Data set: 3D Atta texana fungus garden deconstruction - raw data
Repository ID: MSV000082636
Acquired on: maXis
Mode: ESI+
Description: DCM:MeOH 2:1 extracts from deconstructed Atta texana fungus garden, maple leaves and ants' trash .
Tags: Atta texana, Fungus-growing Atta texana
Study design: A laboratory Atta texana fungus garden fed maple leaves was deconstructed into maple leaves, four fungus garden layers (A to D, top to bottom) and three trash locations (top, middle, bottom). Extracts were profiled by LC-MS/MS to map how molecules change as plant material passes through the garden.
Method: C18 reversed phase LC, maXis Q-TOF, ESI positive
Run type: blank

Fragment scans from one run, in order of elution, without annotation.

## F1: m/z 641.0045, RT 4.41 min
602.0222:100 385.9543:36 395.1471:26 519.2382:26 413.0549:22 142.9370:21 467.9101:20 314.9394:20 381.0050:20 317.1036:19 407.0105:19 228.0090:18 279.1650:18

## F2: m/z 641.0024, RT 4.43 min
602.0260:100 209.0747:25 639.3720:22 563.2159:21 260.9856:19 233.0675:18 538.8574:17 582.0118:17 516.9857:17 236.1055:16 603.0188:16 193.0811:16 360.9627:16 558.0059:15 339.0015:15 457.8000:15 508.9380:14 559.0140:14 189.0508:14

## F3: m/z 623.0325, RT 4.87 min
623.0302:100 540.0056:98 477.9887:40 558.0167:35 475.9928:22 393.9706:21 455.9865:19 413.9765:14 415.9723:14 541.0072:11 331.9534:11 351.9590:8 457.9838:7 289.9429:6 269.9367:6 353.9580:5 329.9569:5 478.9894:4 559.0201:4 287.9484:4 395.9668:4 311.9493:4 373.9656:4 333.9518:4 290.9279:4

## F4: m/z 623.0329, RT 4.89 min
540.0082:100 623.0326:99 477.9907:40 558.0195:35 475.9953:26 393.9731:24 455.9887:20 413.9795:16 415.9749:15 331.9536:14 541.0074:13 351.9611:8 289.9442:7 353.9563:7 457.9862:6 373.9635:5 125.9922:5 290.9275:5 291.9404:5 311.9482:5 333.9522:4 478.9896:4 287.9470:4 395.9677:4 292.9256:4 559.0250:4 352.9448:4 329.9594:4 269.9382:4 411.9827:3

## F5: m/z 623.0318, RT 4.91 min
623.0304:100 540.0055:94 477.9890:34 558.0161:28 393.9707:21 455.9872:20 475.9948:20 413.9757:14 541.0091:13 415.9722:13 351.9594:9 331.9553:9 289.9435:7 457.9845:6 291.9376:5 395.9670:5 329.9580:5 287.9458:4 478.9823:4 333.9508:4 290.9289:4 269.9371:4 559.0189:4 352.9459:3

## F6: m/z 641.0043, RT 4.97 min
602.0250:100 170.9864:16 479.9921:15 166.9491:15 562.0389:15 393.9781:14 635.9679:14 520.0071:13 598.9960:13 380.9863:13 582.0036:12 314.8264:12 344.9790:12 506.9932:12 593.0194:12

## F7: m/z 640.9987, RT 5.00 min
602.0282:100 581.0118:27 223.1583:25 603.0375:25 333.0318:21 132.1003:21 96.0545:20 361.2563:20 501.0173:19 423.0127:19 155.0906:19 602.9957:18 363.9006:18 421.9576:18 424.8903:17 326.0108:17 597.0318:17 317.1419:16 413.2578:16 516.9565:16 190.0545:16 351.0943:16

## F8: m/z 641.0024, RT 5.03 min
602.0193:100 259.0879:30 133.9623:30 416.0428:29 603.0302:29 539.9651:26 611.0129:26 532.1608:26 640.9998:26 449.1535:25 516.9920:24 608.0977:24

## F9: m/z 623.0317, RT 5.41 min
540.0066:100 623.0333:82 477.9891:40 558.0189:33 475.9938:25 393.9719:24 455.9886:19 413.9774:15 415.9743:14 331.9537:13 541.0113:11 351.9614:8 289.9435:8 478.9855:5 457.9844:5 353.9583:5 559.0193:4 287.9469:4 333.9478:4 395.9678:4 269.9405:4 329.9593:4 291.9388:4 311.9480:3 602.0239:3 349.9659:3 245.9362:3 373.9689:3

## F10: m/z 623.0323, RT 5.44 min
540.0046:100 623.0297:94 477.9884:44 558.0156:31 475.9927:25 393.9705:25 455.9871:20 413.9759:17 415.9714:15 541.0073:12 331.9537:11 457.9821:8 351.9594:8 289.9443:7 287.9498:6 353.9559:6 478.9866:5 291.9378:5 290.9276:5 269.9372:5 395.9659:4 329.9598:4 373.9665:4 125.9916:4 391.9760:4 333.9486:4 247.9346:4 559.0223:4 274.9325:4 204.9766:3 309.9518:3 416.9601:3

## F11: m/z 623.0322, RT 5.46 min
540.0048:100 623.0298:83 477.9883:37 558.0163:33 475.9931:23 393.9697:21 455.9862:21 413.9753:16 331.9528:14 415.9721:13 541.0086:11 351.9603:8 457.9822:8 289.9418:8 395.9651:5 290.9252:5 559.0178:5 353.9568:4 478.9874:4 287.9479:4 373.9634:4 329.9558:4 311.9469:4 245.9364:3 416.9608:3 291.9404:3 269.9367:3 248.9792:3 391.9760:3 411.9788:3 476.9971:3

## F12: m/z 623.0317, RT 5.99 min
540.0053:100 623.0309:93 477.9890:40 558.0164:34 393.9696:26 455.9874:24 475.9933:24 415.9731:15 331.9540:14 413.9773:14 541.0091:10 457.9839:9 351.9613:7 289.9437:7 353.9572:6 287.9472:6 269.9380:5 478.9885:5 395.9666:4 291.9391:4 329.9578:4 559.0165:4 290.9289:4 373.9658:4 125.9932:4 333.9484:3 476.9965:3 391.9729:3

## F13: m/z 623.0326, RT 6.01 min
540.0069:100 623.0344:92 477.9912:44 558.0187:31 475.9943:24 393.9736:23 455.9882:21 415.9737:16 413.9781:15 331.9535:14 541.0128:13 351.9626:10 289.9435:8 329.9589:7 478.9881:7 457.9885:7 395.9661:6 559.0184:6 353.9551:5 373.9650:5 290.9286:5 269.9378:5 291.9397:5 311.9494:5 125.9921:4 274.9344:4 333.9515:4 349.9655:4 267.9428:4 411.9856:4 204.9749:4 391.9792:3 287.9465:3 248.9829:3 352.9438:3 416.9609:3

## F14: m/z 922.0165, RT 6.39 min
301.1431:100 922.0058:43 302.1426:12 151.9793:4 644.0110:4 245.0793:4 341.2453:4 217.1218:3

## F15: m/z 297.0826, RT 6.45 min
283.0308:100 266.9993:45 225.0450:26 284.0297:21 281.0498:19 268.0007:14 265.0175:13 285.0298:12 282.0503:8 227.0273:6 247.0130:6 268.9950:5 266.0183:5 226.0429:4 248.9905:3

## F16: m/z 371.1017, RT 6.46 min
285.0108:100 266.9983:34 299.0604:32 303.0212:22 268.9798:17 286.0223:17 284.0262:13 269.9736:11 267.9905:9 283.0374:9 300.0655:9 225.0274:8 287.0016:8 283.2726:8 231.0574:7 240.2353:7 191.1724:7 311.3109:6 329.1894:6 268.2618:6 304.9954:6 168.0529:6 156.9939:5 167.0583:5 301.0726:5

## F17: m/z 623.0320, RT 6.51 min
540.0057:100 623.0327:94 477.9889:44 558.0176:37 393.9705:30 475.9958:26 455.9873:21 413.9773:17 541.0074:15 331.9536:14 415.9742:12 351.9598:11 289.9417:9 478.9816:7 457.9850:7 559.0198:6 373.9613:6 290.9256:6 353.9565:5 287.9478:5 269.9385:5 333.9492:5 395.9666:5 291.9397:5 349.9637:4 311.9475:4 274.9308:4 309.9521:4 494.0060:4 329.9545:3

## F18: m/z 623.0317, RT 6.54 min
540.0067:100 623.0331:93 477.9903:44 558.0168:35 393.9698:29 475.9941:27 455.9862:26 413.9773:16 415.9704:15 331.9538:12 541.0094:11 351.9612:11 289.9448:10 353.9566:7 457.9813:6 395.9685:6 274.9310:6 269.9370:6 329.9581:6 478.9856:5 287.9468:5 559.0154:4 125.9920:4 391.9738:4 291.9409:4 349.9655:4 352.9440:4 411.9817:4 373.9650:4 267.9410:3 290.9272:3 333.9487:3 245.9368:3 371.9682:3 309.9496:3 416.9627:3

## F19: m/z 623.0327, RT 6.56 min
540.0077:100 623.0335:81 477.9911:34 558.0181:32 393.9728:25 455.9895:24 475.9937:21 415.9724:17 413.9776:13 331.9551:12 351.9601:11 541.0115:10 457.9861:8 289.9439:8 353.9557:6 291.9370:6 329.9559:5 395.9694:5 333.9462:5 373.9655:5 287.9475:5 478.9912:4 559.0206:4 290.9300:4 269.9382:4 245.9362:4 311.9476:4 414.9674:4 411.9856:4 349.9665:4 125.9927:3 247.9320:3 371.9696:3 248.9787:3 309.9517:3

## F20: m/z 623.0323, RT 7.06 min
540.0063:100 623.0333:88 477.9898:46 558.0170:35 393.9708:25 475.9944:24 455.9857:22 413.9767:18 415.9726:17 331.9541:14 351.9595:11 541.0123:10 457.9854:8 289.9446:8 290.9272:7 287.9454:6 353.9562:6 269.9359:5 333.9472:5 291.9388:5 478.9874:5 125.9900:5 349.9649:4 391.9760:4 204.9729:4 329.9537:4 494.0027:4 245.9345:4 395.9693:4 559.0214:4 247.9318:4 352.9459:4 476.9966:3 371.9676:3

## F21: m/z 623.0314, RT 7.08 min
540.0069:100 623.0321:90 477.9894:41 558.0195:36 475.9939:24 393.9707:22 455.9896:21 413.9784:15 415.9747:14 331.9538:14 541.0107:13 351.9609:10 457.9844:8 289.9465:7 478.9907:7 395.9638:6 291.9366:6 353.9562:5 269.9380:5 290.9297:4 329.9590:4 373.9657:4 391.9762:4 287.9477:4 333.9509:4 168.0033:4 559.0184:4 311.9457:4 292.9223:4 371.9682:3 411.9817:3 274.9329:3 245.9350:3

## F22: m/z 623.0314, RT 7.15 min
540.0057:100 623.0307:94 477.9896:40 558.0154:37 475.9931:23 393.9734:23 455.9871:21 413.9784:17 331.9557:15 415.9727:14 541.0104:12 351.9607:11 289.9431:8 457.9838:7 287.9471:6 478.9901:6 269.9359:6 353.9576:6 329.9567:5 559.0146:5 414.9689:5 290.9294:5 395.9665:4 245.9361:4 391.9752:4 291.9406:4 292.9239:4 496.0027:4 373.9622:4 349.9677:3 411.9839:3

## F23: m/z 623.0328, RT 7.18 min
540.0059:100 623.0325:90 477.9894:42 558.0154:36 393.9705:25 475.9932:24 455.9886:22 415.9720:18 413.9778:15 541.0102:13 331.9522:11 289.9445:8 351.9608:8 329.9569:7 457.9860:7 373.9630:6 287.9468:5 559.0213:5 478.9893:5 353.9541:4 311.9501:4 349.9641:4 290.9279:4 291.9375:4 269.9350:4 416.9642:4 411.9807:3

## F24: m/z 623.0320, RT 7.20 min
540.0051:100 623.0312:97 477.9901:42 558.0150:36 475.9937:27 393.9707:27 455.9865:18 413.9753:18 415.9741:16 331.9543:15 541.0074:11 351.9602:8 457.9814:7 289.9435:6 329.9583:6 353.9547:6 269.9399:5 125.9923:5 373.9669:4 559.0174:4 311.9502:4 287.9484:4 395.9664:4 290.9277:4 168.0028:4 309.9523:4 478.9834:4 333.9509:3 416.9550:3 291.9403:3 602.0250:3

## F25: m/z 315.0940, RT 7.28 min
283.0311:100 225.0426:84 267.0000:81 299.0619:68 284.0314:40 300.0625:27 267.9993:21 268.9967:18 226.0440:17 281.0505:16 285.0281:16 301.0618:15 265.0198:15 227.0366:13 207.0320:11 248.9900:8 247.0123:6 223.0278:6 286.0327:5 266.0239:4 282.0542:4

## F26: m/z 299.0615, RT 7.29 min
299.0608:100 283.0307:83 267.0000:58 284.0291:31 225.0428:27 281.0520:24 268.0004:22 285.0300:16 227.0227:16 248.9908:12 265.0226:7 268.9924:7 282.0552:6 226.0432:6 266.0210:5 229.0006:5 191.0066:3 170.0348:3 247.0071:3

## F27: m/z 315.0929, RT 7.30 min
283.0307:100 225.0408:80 267.0005:75 299.0634:66 284.0308:38 300.0619:33 226.0427:30 227.0372:24 267.9967:23 301.0609:20 285.0261:20 265.0214:18 268.9951:16 281.0488:14 223.0276:7 248.9927:7 269.9915:7 286.0229:7 302.0604:6 247.0092:5 266.0224:5 229.0188:5 287.0175:5 105.0317:4 313.3618:4 242.0862:4 233.0006:4 191.0165:4 270.9966:4 173.0884:4 159.1156:4 282.0581:4 133.0999:3 149.0637:3 308.0246:3 209.0076:3

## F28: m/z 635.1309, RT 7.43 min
635.1250:100 357.0678:12 301.0500:8 355.0668:7 299.0694:7 227.0446:7 356.0650:6 225.0456:6 303.0343:5 361.0389:5 431.0860:5 618.1194:5 211.1408:5 281.0489:5 358.0793:5 337.2433:5 360.0245:5 224.0655:4 617.1184:4 164.0829:4 490.8225:4 429.0950:4 555.3047:4 618.0767:3 181.0895:3 388.9045:3 302.0612:3 481.2955:3 149.0429:3 539.0547:3 382.0516:3 211.0040:3 219.2015:3

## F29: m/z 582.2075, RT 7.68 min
355.0695:100 299.0615:95 223.0629:75 225.0430:61 300.0630:60 285.0088:49 301.0611:31 167.0589:29 357.0697:26 356.0701:24 344.9779:21 226.0470:21 371.1047:20 373.0903:19 224.0657:17 359.0287:17 286.0126:17 227.0193:17 281.0538:16 360.0320:14 283.0339:11 147.0686:11 417.0411:10 149.0403:10 239.0930:10 268.9884:10 282.0478:9 345.9869:9 372.1041:8 346.9697:8 302.0549:8 284.0359:8 374.0806:7 303.0184:7 267.0035:7 267.9973:6

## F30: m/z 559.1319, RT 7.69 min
559.1316:100 357.0690:10 301.0604:9 223.0641:8 225.0479:8 287.0081:7 227.0413:6 299.0618:6 300.0618:5 224.0646:5 285.0092:5 226.0437:5 358.0688:5 356.0717:4 286.0107:4 302.0608:3 355.0704:3 288.0103:2 359.0655:2 305.0179:2 228.0395:2 268.9959:1 167.0555:1 373.0989:1 283.0500:1 361.0249:1 304.0218:1 303.0218:1 375.0815:1 289.0051:1 303.0610:1 282.0530:1 229.0194:1 374.0916:1 267.0006:1 207.0305:1

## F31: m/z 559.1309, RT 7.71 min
559.1317:100 357.0672:12 301.0596:11 223.0637:9 225.0467:9 227.0414:9 287.0075:7 299.0632:6 285.0111:6 226.0446:5 300.0623:5 224.0642:5 356.0735:5 358.0677:5 286.0099:4 355.0697:3 302.0621:3 305.0185:2 228.0412:2 359.0662:2 288.0060:2 304.0226:2 268.9961:1 303.0593:1 167.0550:1 267.9990:1 303.0187:1 361.0276:1 306.0144:1 283.0465:1 289.0075:1 375.0816:1 373.0974:1 267.0026:1 372.1007:1 374.0938:1

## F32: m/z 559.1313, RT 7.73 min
559.1287:100 225.0648:14 225.0448:13 357.0648:12 287.0081:12 223.0620:11 300.0609:10 301.0591:10 299.0602:8 227.0410:8 226.0407:7 356.0646:6 285.0117:6 286.0102:5 355.0714:5 224.0607:4 268.9945:4 283.0306:3 167.0571:3 229.0240:2 305.0218:2 228.0424:2 302.0620:2 358.0671:2 269.9926:2 217.1557:2 168.0508:2 361.0209:2 306.0200:2 121.1000:2 134.1045:2 145.0986:2 329.0440:2 363.0251:2 284.0565:1 360.0612:1

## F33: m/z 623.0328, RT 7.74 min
540.0076:100 623.0322:98 477.9908:44 558.0160:36 475.9945:25 393.9709:24 455.9883:20 413.9785:16 331.9564:15 415.9727:14 351.9610:12 541.0093:9 457.9847:8 353.9562:7 291.9401:6 289.9453:6 269.9363:6 333.9527:6 373.9650:5 478.9922:5 329.9573:5 311.9470:4 559.0173:4 287.9481:4 395.9680:4 292.9226:3 602.0271:3 290.9295:3

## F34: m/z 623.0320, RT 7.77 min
540.0085:100 623.0320:87 477.9915:38 558.0193:32 393.9708:23 475.9940:22 455.9887:18 415.9728:15 331.9543:14 413.9777:11 541.0125:10 351.9624:8 457.9878:8 289.9439:6 478.9915:5 353.9571:5 349.9614:5 290.9297:5 559.0190:4 333.9528:4 395.9675:4 125.9913:4 204.9750:4 391.9774:4 373.9643:4 329.9578:4 354.9486:4 476.9986:4 287.9484:4 311.9506:4 247.9339:3 416.9731:3 411.9820:3 291.9348:3

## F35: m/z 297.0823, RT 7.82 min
283.0300:100 266.9996:50 225.0422:31 281.0506:23 284.0305:21 265.0192:16 267.9996:14 285.0262:13 282.0507:7 248.9897:6 227.0235:5 268.9949:5 226.0441:5 266.0208:4

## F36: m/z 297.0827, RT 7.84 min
283.0308:100 266.9984:57 225.0421:49 284.0317:37 281.0508:20 265.0193:15 285.0284:11 268.9930:11 226.0408:8 267.9987:8 282.0486:7 248.9874:6 191.0046:5 266.0148:3

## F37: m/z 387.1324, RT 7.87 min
167.0552:100 299.0615:87 149.0446:21 283.0304:18 300.0625:17 281.0510:14 168.0553:13 225.0429:10 301.0599:9 169.0524:6 147.0659:5 284.0298:4 266.9985:4

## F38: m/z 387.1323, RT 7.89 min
167.0554:100 299.0620:63 149.0446:20 283.0304:19 300.0627:16 168.0560:12 281.0492:11 225.0439:8 301.0592:7 169.0528:7 266.9969:6 284.0337:5 147.0668:4 285.0263:3 265.0199:3

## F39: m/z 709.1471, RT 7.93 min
709.1486:100 357.0693:16 356.0710:9 224.0649:7 225.0626:7 225.0433:7 355.0718:6 301.0608:6 223.0608:6 299.0545:5 300.0695:5 360.0314:5 358.0656:4 431.0768:3 432.0949:3 375.0845:3 303.0217:3 460.9482:2 359.0315:2 413.0962:2 167.0536:2 373.0834:2 430.0917:2 302.0612:2 286.0137:2 374.0849:2 691.1300:2 288.2230:2 210.0082:2 226.0438:2 305.0259:2 180.9005:2 227.0422:2 379.0499:2 304.0183:2 608.3779:2

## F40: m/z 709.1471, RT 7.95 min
709.1492:100 356.0700:12 357.0678:11 301.0654:9 355.0752:8 225.0550:7 223.0612:7 224.0662:7 360.0390:6 373.0792:6 359.0370:5 300.0579:5 429.0894:5 323.1487:5 707.5227:5 431.1029:4 432.0739:4 267.1945:4 325.1288:4 236.1062:3 249.1566:3 283.0837:3 488.0874:3 215.1197:3 161.0556:3 165.9237:3 545.0793:3 316.1856:3 263.1148:3 299.0671:3 463.9630:3 315.1941:3 358.0808:3 450.1118:3 373.1974:3 519.2419:3
